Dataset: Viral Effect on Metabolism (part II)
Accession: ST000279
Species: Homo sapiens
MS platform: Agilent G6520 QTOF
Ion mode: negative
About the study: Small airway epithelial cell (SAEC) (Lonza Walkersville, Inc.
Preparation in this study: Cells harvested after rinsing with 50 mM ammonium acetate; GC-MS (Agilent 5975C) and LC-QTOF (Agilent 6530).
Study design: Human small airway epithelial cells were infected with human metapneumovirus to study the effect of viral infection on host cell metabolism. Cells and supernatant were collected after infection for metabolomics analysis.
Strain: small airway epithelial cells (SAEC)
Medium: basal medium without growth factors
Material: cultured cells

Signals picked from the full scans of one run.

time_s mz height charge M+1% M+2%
704 234.048 1.1e3 - - -
704 351.094 8.4e2 - - -
704 513.284 8.0e2 - - -
705 258.921 1.1e3 - - -
705 513.292 9.7e2 - - -
706 127.026 1.6e3 - - -
706 318.148 7.7e2 - - -
707 470.255 1.6e3 - - -
707 529.282 7.6e2 - - -
709 380.975 1.1e3 - - -
709 476.318 1.0e3 - - -
710 223.035 8.3e2 - - -
711 194.938 1.6e3 - - -
711 394.972 8.6e2 - - -
712 480.969 8.7e2 - - -
713 475.299 1.2e3 - - -
713 116.072 9.6e2 - - -
713 201.025 8.3e2 - - -
713 347.211 8.0e2 - - -
714 582.367 1.2e3 - - -
715 261.128 9.0e2 - - -
715 635.366 7.7e2 - - -
716 471.264 1.0e3 - - -
716 225.081 8.4e2 - - -
717 196.994 1.0e3 - - -
717 501.264 7.9e2 - - -
718 592.326 8.2e2 - - -
719 345.089 1.5e3 - - -
719 583.347 8.5e2 - - -
720 195.040 8.3e2 - - -
720 544.963 8.2e2 - - -
721 446.261 8.0e2 - - -
721 317.093 7.9e2 - - -
722 174.956 1.2e3 - - -
723 230.990 1.7e3 - - -
723 489.285 1.4e3 - - -
723 244.985 1.1e3 - - -
723 261.125 9.1e2 - - -
725 691.974 1.8e3 - - -
725 325.187 1.3e3 - - -
